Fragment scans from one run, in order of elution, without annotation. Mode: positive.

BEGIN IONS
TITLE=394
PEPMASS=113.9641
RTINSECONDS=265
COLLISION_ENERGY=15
77.0377 100
END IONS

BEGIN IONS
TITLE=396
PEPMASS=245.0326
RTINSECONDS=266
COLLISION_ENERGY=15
119.0181 71
119.0732 55
120.0838 64
130.9075 93
132.9764 67
144.9148 81
147.9156 100
167.0261 60
179.0415 57
183.0643 69
END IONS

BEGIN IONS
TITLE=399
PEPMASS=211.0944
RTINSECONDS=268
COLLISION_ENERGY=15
73.9449 46
97.0657 51
100.9312 89
108.1301 59
122.9724 51
140.9824 54
148.9237 57
150.0803 100
169.9136 85
169.9189 86
END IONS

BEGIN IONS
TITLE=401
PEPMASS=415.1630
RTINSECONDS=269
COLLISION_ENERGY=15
153.0219 67
164.8298 21
168.9986 19
191.0420 41
209.0496 56
227.0590 100
228.0670 17
243.0229 24
276.2098 19
304.9623 23
END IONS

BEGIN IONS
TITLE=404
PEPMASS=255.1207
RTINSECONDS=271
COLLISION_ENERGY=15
151.9199 59
155.1108 50
158.8273 53
189.1293 45
198.9315 42
215.0588 100
221.7731 57
230.0129 37
249.1230 55
255.1229 55
END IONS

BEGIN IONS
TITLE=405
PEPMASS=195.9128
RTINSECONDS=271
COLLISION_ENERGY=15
72.9359 33
89.1008 54
113.9650 65
115.9573 46
120.9511 33
122.9840 56
134.8910 43
134.9418 58
173.8717 100
194.0965 48
END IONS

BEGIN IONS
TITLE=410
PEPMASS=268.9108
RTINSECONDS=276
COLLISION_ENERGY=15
68.0337 48
73.0995 43
129.9839 83
149.9062 37
155.8611 36
188.1341 46
210.8834 36
219.2063 39
247.1165 100
267.1916 42
END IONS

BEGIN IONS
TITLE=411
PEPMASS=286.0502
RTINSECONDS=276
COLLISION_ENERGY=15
119.0089 8
141.8630 10
150.9070 15
157.8586 10
192.8733 18
202.1204 10
209.8743 100
227.8846 21
231.0654 8
245.8916 11
END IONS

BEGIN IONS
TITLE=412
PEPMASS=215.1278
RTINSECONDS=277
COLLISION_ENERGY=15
96.0666 51
96.9626 77
116.9308 65
140.0673 70
141.0729 44
141.9631 100
183.9103 72
199.9914 74
208.8686 60
209.0878 53
END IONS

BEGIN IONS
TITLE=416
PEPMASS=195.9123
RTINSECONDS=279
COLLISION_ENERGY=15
72.9870 46
79.9028 39
82.0133 54
99.0779 45
113.9632 93
114.9268 62
117.9348 42
120.9571 100
166.0323 68
181.0563 73
END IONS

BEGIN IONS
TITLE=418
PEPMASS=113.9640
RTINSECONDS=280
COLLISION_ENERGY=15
96.9606 100
END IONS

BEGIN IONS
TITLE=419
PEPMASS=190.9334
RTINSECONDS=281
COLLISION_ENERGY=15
121.9483 79
130.9219 45
135.0426 53
147.9123 100
151.1095 95
152.0543 89
END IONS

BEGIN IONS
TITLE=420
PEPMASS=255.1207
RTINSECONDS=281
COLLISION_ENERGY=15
132.9027 33
133.9145 38
151.9208 34
167.9197 36
168.9261 45
171.8565 100
171.9523 41
195.0343 43
196.8798 45
198.9280 44
END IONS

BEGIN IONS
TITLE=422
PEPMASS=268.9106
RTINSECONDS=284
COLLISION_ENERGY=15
115.8444 93
132.0935 64
146.9222 90
150.0565 63
150.9159 69
156.9762 71
206.8896 53
220.2415 69
222.1920 64
235.0739 100
END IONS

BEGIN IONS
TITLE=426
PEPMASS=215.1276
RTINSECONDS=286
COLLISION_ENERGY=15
96.9586 79
117.9189 29
134.8986 38
134.9082 30
150.9172 25
152.8631 25
169.9388 56
176.1054 100
188.0142 30
199.1099 38
END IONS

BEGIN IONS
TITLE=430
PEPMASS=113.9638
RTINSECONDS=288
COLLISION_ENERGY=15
50.6686 75
70.4829 100
END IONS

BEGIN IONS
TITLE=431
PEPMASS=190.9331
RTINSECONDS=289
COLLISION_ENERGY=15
107.0496 63
108.1224 58
110.9548 58
122.0576 41
134.8909 44
135.0426 100
135.0479 53
150.9117 71
161.1104 88
END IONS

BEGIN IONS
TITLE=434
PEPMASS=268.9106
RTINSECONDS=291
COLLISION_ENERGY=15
94.0282 44
95.0874 56
134.1104 41
151.9918 55
155.8610 100
162.9187 45
203.0598 45
210.8707 46
238.9483 59
252.9656 47
END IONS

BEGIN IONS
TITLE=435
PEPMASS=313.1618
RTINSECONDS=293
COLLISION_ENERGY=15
173.0787 37
178.0288 40
184.1107 78
199.7967 40
212.8695 51
215.8270 67
227.8803 78
230.8962 51
233.1327 52
236.2957 100
END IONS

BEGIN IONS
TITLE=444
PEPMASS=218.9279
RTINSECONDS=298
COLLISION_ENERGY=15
77.0377 42
115.0563 76
120.9547 58
130.8999 67
138.9633 100
145.9506 40
148.9170 48
151.0389 55
187.1999 60
190.0756 45
END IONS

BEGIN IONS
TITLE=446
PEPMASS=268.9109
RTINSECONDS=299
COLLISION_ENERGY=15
65.9201 62
68.9246 72
75.0106 100
93.0700 74
132.9039 75
166.9310 86
168.1935 77
177.9116 69
180.2182 72
209.8714 72
END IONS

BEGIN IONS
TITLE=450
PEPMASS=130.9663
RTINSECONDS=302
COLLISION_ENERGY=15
74.9387 100
END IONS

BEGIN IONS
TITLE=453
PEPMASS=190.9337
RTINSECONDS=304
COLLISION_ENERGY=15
58.9351 25
87.0669 17
108.0500 31
113.8979 22
132.9056 35
135.0445 100
150.9049 22
152.0143 27
154.9994 48
183.8576 47
END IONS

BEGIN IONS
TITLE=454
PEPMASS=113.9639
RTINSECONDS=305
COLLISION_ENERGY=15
59.8452 54
62.4766 64
62.5038 100
86.7086 50
END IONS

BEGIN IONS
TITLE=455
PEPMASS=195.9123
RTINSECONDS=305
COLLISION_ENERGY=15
70.9430 65
72.9376 86
113.9621 25
117.9354 23
136.9525 65
158.8963 26
166.1089 30
168.9867 100
175.8412 34
192.8700 40
END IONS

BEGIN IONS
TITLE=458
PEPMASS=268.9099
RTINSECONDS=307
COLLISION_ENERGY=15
74.9297 51
94.9837 88
123.0345 52
124.0199 48
140.9521 51
148.9250 47
199.7684 48
215.0910 47
221.0684 100
229.2681 49
END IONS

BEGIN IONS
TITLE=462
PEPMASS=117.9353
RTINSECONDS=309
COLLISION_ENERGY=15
114.8254 100
END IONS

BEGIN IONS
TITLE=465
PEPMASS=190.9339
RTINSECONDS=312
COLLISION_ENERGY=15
74.0968 45
86.9749 63
107.0859 95
117.9332 56
122.9869 37
134.9829 37
150.9186 76
152.0148 100
181.9034 49
END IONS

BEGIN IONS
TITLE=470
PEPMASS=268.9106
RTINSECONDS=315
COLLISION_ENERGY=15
76.9706 58
80.9521 61
109.0108 71
110.8452 100
137.9632 58
139.9586 65
189.9671 60
210.8790 86
218.9366 81
235.1160 76
END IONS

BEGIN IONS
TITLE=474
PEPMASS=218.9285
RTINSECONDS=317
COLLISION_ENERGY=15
93.0608 48
118.9195 89
128.0612 100
131.0473 37
132.9031 52
136.9319 39
141.8957 67
156.9708 72
156.9763 39
177.0555 41
END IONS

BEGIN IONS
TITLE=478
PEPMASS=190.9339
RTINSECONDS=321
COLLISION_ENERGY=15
91.0548 100
107.0493 82
107.0527 37
128.9001 81
132.9054 41
150.9158 62
END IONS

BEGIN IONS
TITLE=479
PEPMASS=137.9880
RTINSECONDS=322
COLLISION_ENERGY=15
96.9618 100
END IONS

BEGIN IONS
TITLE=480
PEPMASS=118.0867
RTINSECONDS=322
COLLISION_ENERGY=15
118.0829 100
END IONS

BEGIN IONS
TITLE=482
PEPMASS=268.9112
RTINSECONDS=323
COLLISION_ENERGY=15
80.9679 55
108.0744 46
124.0568 45
135.8956 70
148.8334 55
150.8970 45
179.2255 42
187.0596 51
228.8976 100
258.7794 56
END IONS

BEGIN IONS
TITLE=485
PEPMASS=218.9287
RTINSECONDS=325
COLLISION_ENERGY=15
115.0563 36
116.9200 68
120.9533 100
144.0817 79
149.9271 48
149.9319 44
169.9446 45
178.9123 77
190.9222 62
204.1513 43
END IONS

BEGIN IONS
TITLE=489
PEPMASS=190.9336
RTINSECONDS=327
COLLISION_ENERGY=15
70.9414 25
72.9359 28
90.9681 57
107.0487 99
108.0523 57
130.9129 76
132.9077 34
135.0404 40
135.0460 100
148.9223 31
END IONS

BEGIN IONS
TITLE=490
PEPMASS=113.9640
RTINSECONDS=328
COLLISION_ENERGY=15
103.6877 100
END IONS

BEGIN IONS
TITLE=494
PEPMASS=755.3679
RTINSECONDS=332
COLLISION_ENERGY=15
231.0985 79
313.1190 53
529.2686 79
606.9039 59
686.6776 100
710.3403 64
719.3488 55
746.3658 58
746.6144 63
746.8623 74
END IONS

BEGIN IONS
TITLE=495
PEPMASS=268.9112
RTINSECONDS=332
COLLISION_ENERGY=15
95.8817 56
136.1123 61
143.8598 72
149.9095 81
158.8906 100
194.8688 75
198.8764 56
200.9206 92
234.9538 58
241.1358 56
END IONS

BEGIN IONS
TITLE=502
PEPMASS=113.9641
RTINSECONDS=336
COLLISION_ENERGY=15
72.9381 100
END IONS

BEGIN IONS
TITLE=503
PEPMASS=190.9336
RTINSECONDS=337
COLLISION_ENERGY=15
83.9409 30
106.9443 25
107.0508 100
132.9036 55
132.9081 37
133.0621 25
134.9082 17
135.0444 20
168.9233 41
174.9035 24
END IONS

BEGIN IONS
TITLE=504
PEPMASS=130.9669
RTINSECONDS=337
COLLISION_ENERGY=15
100.9569 100
115.9644 60
END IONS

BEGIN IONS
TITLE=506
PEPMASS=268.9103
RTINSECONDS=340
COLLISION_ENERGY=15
114.9078 55
148.9223 41
152.1814 74
159.9890 53
208.8892 52
209.8757 62
210.8806 100
213.0955 75
228.8948 67
265.0125 49
END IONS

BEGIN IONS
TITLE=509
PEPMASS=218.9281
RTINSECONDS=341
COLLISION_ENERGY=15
115.0565 83
128.0608 45
136.9226 55
143.0733 51
151.9240 100
156.9757 62
175.0946 49
195.9256 51
204.0828 87
217.0847 66
END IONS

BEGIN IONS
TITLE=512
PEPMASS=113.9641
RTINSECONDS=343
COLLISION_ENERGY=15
64.0445 88
70.0254 81
70.9003 64
70.9870 45
91.8700 100
END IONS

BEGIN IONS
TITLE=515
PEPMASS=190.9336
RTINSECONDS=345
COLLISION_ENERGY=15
79.0493 100
116.9337 52
118.0714 39
132.9058 28
135.0434 48
136.0494 46
END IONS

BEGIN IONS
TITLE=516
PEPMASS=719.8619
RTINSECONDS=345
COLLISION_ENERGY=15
86.0961 91
154.0527 100
301.1651 47
472.3186 41
481.0899 39
507.5384 37
562.1754 37
583.1202 40
624.9859 59
686.5127 60
END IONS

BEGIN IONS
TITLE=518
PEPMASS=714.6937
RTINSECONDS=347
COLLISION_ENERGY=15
115.1072 67
218.9600 64
300.9034 41
357.9643 43
387.1379 44
394.7825 44
475.2751 39
585.6780 40
679.8301 96
708.8695 100
END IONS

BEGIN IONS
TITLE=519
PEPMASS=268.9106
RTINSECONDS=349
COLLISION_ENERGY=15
69.0335 77
114.0332 98
139.0229 74
145.0753 81
148.9222 60
172.8602 60
179.0149 65
198.1304 74
211.8785 100
233.8605 58
END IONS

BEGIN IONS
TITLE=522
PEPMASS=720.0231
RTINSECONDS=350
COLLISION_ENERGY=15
208.1079 43
274.8256 46
444.7051 46
481.1416 56
496.1758 37
605.9813 46
634.2084 100
635.1884 43
664.6694 43
704.4035 40
END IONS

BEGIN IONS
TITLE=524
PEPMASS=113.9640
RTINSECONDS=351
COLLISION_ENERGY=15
54.9706 89
65.0179 89
74.8839 60
75.0442 100
76.9950 78
77.9052 68
106.9771 54
108.1213 51
109.8847 65
111.1438 51
END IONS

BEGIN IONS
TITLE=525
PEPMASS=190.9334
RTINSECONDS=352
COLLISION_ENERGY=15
106.0436 100
108.0527 21
132.9056 28
136.9258 34
150.9131 32
165.0679 29
END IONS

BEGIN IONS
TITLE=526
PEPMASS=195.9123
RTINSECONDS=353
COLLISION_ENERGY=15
98.9627 84
108.0527 100
120.9512 92
137.9295 66
150.9675 84
END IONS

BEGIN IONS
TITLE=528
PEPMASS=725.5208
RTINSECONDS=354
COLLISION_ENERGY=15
110.0705 62
173.1303 84
397.0562 78
615.6614 100
630.6284 70
677.9735 83
689.3654 64
693.2047 77
694.4879 68
722.8429 65
END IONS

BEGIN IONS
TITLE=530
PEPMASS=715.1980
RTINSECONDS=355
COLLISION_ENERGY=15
634.8381 18
681.6691 21
681.8577 19
686.2902 10
696.3586 10
705.9210 13
707.9091 15
711.7076 18
712.5454 21
715.1963 100
END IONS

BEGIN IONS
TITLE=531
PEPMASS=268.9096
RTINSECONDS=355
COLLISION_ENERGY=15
96.0830 60
96.9727 73
105.0687 91
141.0495 98
146.1297 76
156.8939 96
187.0056 64
192.8695 100
237.0753 87
266.1257 73
END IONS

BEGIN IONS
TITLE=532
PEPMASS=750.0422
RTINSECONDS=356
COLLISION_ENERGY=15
101.1093 100
141.0700 68
202.0830 68
350.1254 85
367.2097 54
493.7817 56
563.2172 87
567.7973 57
598.3975 71
688.3596 74
END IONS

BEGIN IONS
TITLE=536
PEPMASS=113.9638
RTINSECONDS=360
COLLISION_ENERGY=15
59.9241 89
65.0224 36
81.0064 36
85.9809 71
87.8797 33
97.1320 34
99.0005 100
99.0934 36
109.9465 31
113.9668 83
END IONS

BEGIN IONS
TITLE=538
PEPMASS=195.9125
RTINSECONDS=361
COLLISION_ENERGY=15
93.0720 25
113.9655 17
127.0552 26
136.8960 20
143.0423 17
150.9125 18
168.9964 22
193.2433 100
END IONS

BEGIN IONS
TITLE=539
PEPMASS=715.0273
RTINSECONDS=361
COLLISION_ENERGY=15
70.0659 76
86.0960 52
197.1242 49
370.3577 52
465.2491 64
467.8499 72
672.0228 60
675.5839 67
687.8422 81
715.0242 100
END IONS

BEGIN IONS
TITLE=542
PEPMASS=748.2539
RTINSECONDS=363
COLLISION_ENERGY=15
120.0809 56
136.0764 50
686.0677 75
715.1927 62
724.6158 68
725.5027 54
744.4892 100
745.7474 52
745.8791 73
746.4937 54
END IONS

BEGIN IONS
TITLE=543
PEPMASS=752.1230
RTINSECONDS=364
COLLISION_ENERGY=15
129.1058 28
221.1283 23
580.8158 25
634.8328 51
635.3221 44
673.7285 33
687.8375 29
732.3759 21
750.3800 45
750.5436 100
END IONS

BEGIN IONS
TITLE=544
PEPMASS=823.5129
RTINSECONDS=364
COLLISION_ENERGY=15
110.0723 91
120.0823 81
348.1611 48
368.9544 48
571.6613 55
779.4773 50
780.6558 55
792.6937 100
797.1047 65
804.7269 55
END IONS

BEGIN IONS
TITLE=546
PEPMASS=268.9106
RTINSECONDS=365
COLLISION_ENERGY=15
97.9697 51
116.0702 100
128.8380 47
155.8644 79
173.8705 58
183.0937 44
194.0099 53
194.9088 42
210.8846 42
212.8835 63
END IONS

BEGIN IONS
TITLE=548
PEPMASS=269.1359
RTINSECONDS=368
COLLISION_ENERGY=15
51.9846 49
60.0121 43
86.0312 40
139.8650 52
171.9920 29
181.0803 30
185.2396 38
226.2841 29
230.0033 62
269.1335 100
END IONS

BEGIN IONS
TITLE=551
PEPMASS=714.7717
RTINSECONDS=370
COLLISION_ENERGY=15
110.0713 68
335.1700 56
438.2177 67
452.2456 69
557.8252 80
639.2365 67
659.3015 59
690.7024 65
694.2200 88
699.7188 100
END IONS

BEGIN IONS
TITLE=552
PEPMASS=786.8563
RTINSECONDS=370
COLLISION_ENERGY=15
86.0969 11
124.9997 6
129.1043 6
184.0738 100
550.2640 7
584.2990 8
628.1627 7
652.2203 5
715.6896 5
764.8651 5
END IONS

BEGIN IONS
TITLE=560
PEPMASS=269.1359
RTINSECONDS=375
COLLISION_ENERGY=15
53.9192 42
53.9337 60
65.0876 37
70.0542 35
71.0685 48
72.0992 31
74.0924 32
126.8611 35
229.1514 31
269.1357 100
END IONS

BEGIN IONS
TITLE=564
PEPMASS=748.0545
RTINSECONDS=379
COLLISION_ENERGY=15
120.0809 88
129.1014 94
421.1956 60
519.2568 71
595.5085 65
635.0753 88
643.8375 71
696.9992 100
710.6588 100
718.8924 59
END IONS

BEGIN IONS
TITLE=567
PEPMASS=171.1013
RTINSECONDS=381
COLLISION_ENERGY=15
72.9372 78
89.9388 91
93.0581 47
106.9945 59
107.9236 66
113.9632 91
117.0558 72
135.0123 97
142.0724 69
171.0975 100
END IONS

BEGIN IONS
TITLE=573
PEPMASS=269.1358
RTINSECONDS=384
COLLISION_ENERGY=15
130.0645 23
149.9054 20
171.9391 23
189.9381 18
189.9450 22
190.9640 17
229.8960 23
229.9147 100
230.9189 23
231.9130 28
END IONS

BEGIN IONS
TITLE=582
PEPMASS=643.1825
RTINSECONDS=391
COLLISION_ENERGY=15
240.1320 5
273.0406 6
290.1325 6
317.3093 8
393.2117 5
455.0498 6
488.6836 6
505.2427 6
632.6545 6
643.1796 100
END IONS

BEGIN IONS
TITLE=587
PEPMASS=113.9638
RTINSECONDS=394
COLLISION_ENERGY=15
79.2099 100
END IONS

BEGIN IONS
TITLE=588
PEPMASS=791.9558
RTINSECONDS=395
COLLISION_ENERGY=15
129.1046 46
184.0766 83
305.1534 31
495.0125 55
503.4090 49
570.6509 34
651.5411 36
676.1047 100
715.7484 39
735.4116 99
END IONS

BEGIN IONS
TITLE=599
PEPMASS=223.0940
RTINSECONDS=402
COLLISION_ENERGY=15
91.0562 88
95.0859 57
96.9406 67
133.9110 100
149.0273 65
166.0643 52
183.0925 65
195.0798 70
198.8418 88
202.0707 65
END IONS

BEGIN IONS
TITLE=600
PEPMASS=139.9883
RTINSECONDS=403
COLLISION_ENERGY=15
81.0538 81
93.0721 72
98.9627 100
100.9579 38
END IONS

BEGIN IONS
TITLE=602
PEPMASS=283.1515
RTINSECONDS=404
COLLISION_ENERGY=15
50.0298 52
56.8953 41
70.9589 41
71.9121 43
75.0064 54
88.9607 57
113.1192 74
119.1496 77
283.1477 63
283.1529 100
END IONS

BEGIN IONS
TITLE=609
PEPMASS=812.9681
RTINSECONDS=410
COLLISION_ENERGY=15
86.0961 9
124.9994 5
136.0764 3
153.0201 6
184.0735 100
777.1871 4
810.6781 3
END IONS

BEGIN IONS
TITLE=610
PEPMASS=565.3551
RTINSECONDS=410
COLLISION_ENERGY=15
87.9186 7
162.1362 2
168.1426 1
256.2613 1
305.1324 2
359.2067 2
456.9568 1
509.8043 2
536.8244 2
565.3542 100
END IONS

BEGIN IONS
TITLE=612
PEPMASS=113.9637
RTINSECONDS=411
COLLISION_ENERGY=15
65.5354 100
END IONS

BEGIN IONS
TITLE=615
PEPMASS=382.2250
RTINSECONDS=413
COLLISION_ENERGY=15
85.0262 22
124.9927 10
146.0638 100
170.1133 10
184.0735 10
192.8816 8
211.0970 14
292.8263 8
359.9439 8
382.2231 45
END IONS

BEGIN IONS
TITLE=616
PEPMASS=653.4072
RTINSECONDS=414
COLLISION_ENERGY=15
326.7549 1
348.0984 1
377.1450 1
432.1111 2
530.5426 1
571.6262 1
573.2938 3
578.7022 1
623.2882 1
653.4061 100
END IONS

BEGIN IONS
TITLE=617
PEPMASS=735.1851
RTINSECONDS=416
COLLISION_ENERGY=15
86.0944 9
184.0736 64
185.0814 8
325.1275 10
331.1808 6
400.7491 6
606.4993 7
699.2107 10
701.2055 8
735.1830 100
END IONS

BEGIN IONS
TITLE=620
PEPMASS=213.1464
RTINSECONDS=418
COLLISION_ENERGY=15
57.9895 7
67.9056 10
74.0224 17
75.9234 13
76.0773 10
83.0044 7
121.1154 9
126.1679 100
136.9211 11
140.1262 9
END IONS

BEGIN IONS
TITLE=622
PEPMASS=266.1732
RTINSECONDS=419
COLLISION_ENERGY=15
105.0695 47
126.9711 36
143.0760 36
156.8904 62
178.0799 100
184.8848 61
195.1967 46
195.9102 38
224.8738 54
262.9896 38
END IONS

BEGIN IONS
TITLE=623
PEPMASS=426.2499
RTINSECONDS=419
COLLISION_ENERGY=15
89.0593 9
133.1040 8
162.9495 9
234.0280 12
266.0863 14
330.0762 9
345.2002 9
360.7166 10
418.3095 15
426.2505 100
END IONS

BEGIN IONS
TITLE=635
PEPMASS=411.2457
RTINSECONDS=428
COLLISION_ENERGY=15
137.9942 4
163.0583 5
165.9758 4
248.0316 4
276.8202 7
315.7914 3
319.1967 25
320.1984 5
323.2242 4
411.2441 100
END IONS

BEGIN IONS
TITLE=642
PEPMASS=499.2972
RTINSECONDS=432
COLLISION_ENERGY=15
137.0834 4
265.1118 4
287.1140 5
295.2094 4
389.0935 5
414.0125 47
424.6721 5
429.8047 4
435.1351 4
499.2950 100
END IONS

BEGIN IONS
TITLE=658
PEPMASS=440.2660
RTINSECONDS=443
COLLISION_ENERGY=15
106.8988 69
171.0942 7
183.9785 6
184.0986 6
257.1809 9
282.0508 6
320.7931 7
343.7181 10
410.3070 12
440.2623 100
END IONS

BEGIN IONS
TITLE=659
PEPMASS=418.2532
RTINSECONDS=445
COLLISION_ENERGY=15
116.0539 59
189.8650 56
206.0356 59
234.8425 76
235.8505 57
335.1677 72
341.1634 67
362.1139 59
389.3433 59
418.2519 100
END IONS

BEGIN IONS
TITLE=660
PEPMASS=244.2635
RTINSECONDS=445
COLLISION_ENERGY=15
103.0549 39
108.0483 69
119.1515 45
145.9053 51
147.9120 100
160.9883 49
164.0139 39
167.9915 29
188.8633 49
244.2614 75
END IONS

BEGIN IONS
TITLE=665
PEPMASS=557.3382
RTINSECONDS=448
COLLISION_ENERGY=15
424.9095 1
462.2465 1
472.3171 1
477.2237 1
496.5148 1
498.0743 1
519.3137 1
522.3332 1
544.4037 1
557.3383 100
END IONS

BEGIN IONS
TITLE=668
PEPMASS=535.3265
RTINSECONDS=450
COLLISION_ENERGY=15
107.0202 2
158.8721 2
299.8569 2
360.2845 1
451.0538 2
465.4284 10
499.0628 1
516.3019 1
519.7205 1
535.3251 100
END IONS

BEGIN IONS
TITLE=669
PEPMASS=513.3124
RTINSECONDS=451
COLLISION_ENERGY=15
161.0945 1
264.0842 1
346.0399 1
423.0417 1
467.1193 1
483.5891 1
497.3014 1
499.7734 1
509.6839 1
513.3131 100
END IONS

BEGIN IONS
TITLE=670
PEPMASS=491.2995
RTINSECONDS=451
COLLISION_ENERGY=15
147.0216 1
151.1210 1
205.1018 1
216.2009 2
256.2179 3
279.0275 1
396.0657 1
396.7418 1
448.7581 2
491.3008 100
END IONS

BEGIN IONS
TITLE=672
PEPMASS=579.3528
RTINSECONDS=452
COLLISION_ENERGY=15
124.9984 2
233.0896 12
358.1828 2
446.7597 4
484.6719 2
512.7510 3
515.6628 2
553.3005 2
559.9975 5
579.3586 100
END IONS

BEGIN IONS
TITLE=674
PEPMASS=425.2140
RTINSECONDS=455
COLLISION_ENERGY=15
64.0541 1
77.8945 1
95.9147 1
118.9193 1
285.2928 1
297.1616 1
341.1925 1
359.2423 1
408.7583 1
425.2143 100
END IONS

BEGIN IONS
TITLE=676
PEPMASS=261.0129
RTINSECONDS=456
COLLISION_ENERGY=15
76.9350 44
107.0892 79
111.8902 65
128.0109 94
144.0475 54
144.0808 63
162.0913 75
171.8589 50
179.0556 79
219.1696 100
END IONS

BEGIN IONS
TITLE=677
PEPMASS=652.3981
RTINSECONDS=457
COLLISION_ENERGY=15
89.0626 1
357.0312 1
373.2376 1
535.2795 1
607.3281 1
608.7121 1
609.8976 1
620.3351 1
624.3187 1
652.3996 100
END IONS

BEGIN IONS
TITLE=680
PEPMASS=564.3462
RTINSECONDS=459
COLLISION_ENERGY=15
52.9989 1
78.8876 1
83.9820 1
124.9992 1
125.9572 1
184.0738 4
279.9250 1
406.9020 1
500.7385 1
564.3458 100
END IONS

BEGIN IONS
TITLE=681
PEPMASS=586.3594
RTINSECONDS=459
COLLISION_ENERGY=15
184.0749 1
202.1340 1
340.3551 1
357.0575 1
425.0857 1
528.3028 1
564.6669 1
571.3474 1
584.8347 1
586.3595 100
END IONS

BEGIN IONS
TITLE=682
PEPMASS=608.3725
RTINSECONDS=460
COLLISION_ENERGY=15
226.2666 2
267.2199 1
376.7896 1
471.0371 1
535.3524 1
548.2393 1
564.9512 1
565.0107 1
584.6758 1
608.3732 100
END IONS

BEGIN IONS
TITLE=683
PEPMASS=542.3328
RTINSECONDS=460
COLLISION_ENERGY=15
184.0722 3
329.1886 1
336.8188 2
388.9835 1
414.1454 1
447.4919 1
466.9693 1
499.2569 1
512.2874 1
542.3328 100
END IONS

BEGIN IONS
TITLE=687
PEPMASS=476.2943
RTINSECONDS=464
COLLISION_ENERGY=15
88.0226 3
130.9207 3
233.1229 2
263.9543 2
419.2597 2
429.3676 2
438.9892 2
441.2687 3
468.7757 2
476.2940 100
END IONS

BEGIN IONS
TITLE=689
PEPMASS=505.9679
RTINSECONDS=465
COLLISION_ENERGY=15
217.0450 10
273.1402 14
345.7491 18
424.6667 12
442.6987 13
476.2968 15
484.2837 16
490.5904 13
505.9630 100
505.9748 18
END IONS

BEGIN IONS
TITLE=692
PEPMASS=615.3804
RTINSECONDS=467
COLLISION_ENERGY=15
58.9855 1
71.0215 1
74.9912 1
314.8385 1
498.1415 1
554.6097 1
557.1613 3
603.5627 1
613.7091 1
615.3797 100
END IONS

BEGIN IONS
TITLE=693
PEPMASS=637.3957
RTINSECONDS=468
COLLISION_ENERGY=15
140.0922 1
401.7743 1
416.7840 1
475.7818 1
541.4013 1
572.0883 1
572.3322 1
573.6473 1
618.3635 1
637.3936 100
END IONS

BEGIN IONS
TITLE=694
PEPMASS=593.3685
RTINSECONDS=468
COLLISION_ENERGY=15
220.9242 1
346.8749 1
494.1908 1
528.8117 1
561.3127 1
569.6748 1
570.0142 2
580.6653 1
584.7737 1
593.3687 100
END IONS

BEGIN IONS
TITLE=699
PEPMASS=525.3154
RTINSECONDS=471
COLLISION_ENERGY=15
341.3078 3
359.2476 3
392.1038 5
398.2393 4
414.2057 4
440.9615 5
472.2691 4
518.3387 3
518.3848 6
525.3140 100
END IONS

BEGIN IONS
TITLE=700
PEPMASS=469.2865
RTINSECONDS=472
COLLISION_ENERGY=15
113.0259 2
135.1191 1
185.0820 1
347.1100 1
374.2161 2
394.3093 1
429.1680 1
432.1791 28
443.2558 1
469.2866 100
END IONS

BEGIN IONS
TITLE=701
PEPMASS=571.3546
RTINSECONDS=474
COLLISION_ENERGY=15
88.0222 20
133.0848 2
316.9281 23
316.9355 6
317.9277 5
318.9256 25
319.1713 2
405.3097 2
526.6389 4
571.3541 100
END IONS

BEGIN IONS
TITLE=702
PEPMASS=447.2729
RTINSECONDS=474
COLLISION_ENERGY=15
216.8848 3
265.2034 3
299.1886 3
388.9555 2
417.3079 4
418.2579 2
420.1425 3
426.3193 4
444.0945 2
447.2735 100
END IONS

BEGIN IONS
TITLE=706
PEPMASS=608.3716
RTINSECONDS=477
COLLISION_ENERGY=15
89.0617 1
425.3725 1
488.8640 1
545.3327 1
587.3153 1
589.0302 2
589.3678 1
592.6002 1
594.1115 1
608.3720 100
END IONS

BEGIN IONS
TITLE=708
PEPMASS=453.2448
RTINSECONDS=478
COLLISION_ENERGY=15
119.1316 17
166.9107 18
180.0598 23
237.1281 11
255.7321 11
308.7561 12
322.9873 12
404.3083 21
417.1886 13
453.2431 100
END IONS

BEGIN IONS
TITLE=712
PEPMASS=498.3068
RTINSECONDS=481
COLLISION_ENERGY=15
477.2843 1
498.3077 100
END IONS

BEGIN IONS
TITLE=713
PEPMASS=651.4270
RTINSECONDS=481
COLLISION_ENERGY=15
584.0220 1
600.7401 1
613.3434 1
616.3899 1
628.3731 1
651.4271 100
END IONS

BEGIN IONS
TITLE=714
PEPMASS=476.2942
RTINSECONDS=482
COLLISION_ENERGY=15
171.0032 1
476.2938 100
END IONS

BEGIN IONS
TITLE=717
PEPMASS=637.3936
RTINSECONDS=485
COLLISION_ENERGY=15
636.8849 1
637.1718 1
637.3938 100
637.6295 1
637.6739 1
637.6900 1
637.7189 4
END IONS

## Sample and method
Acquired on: Waters SYNAPT G2-S
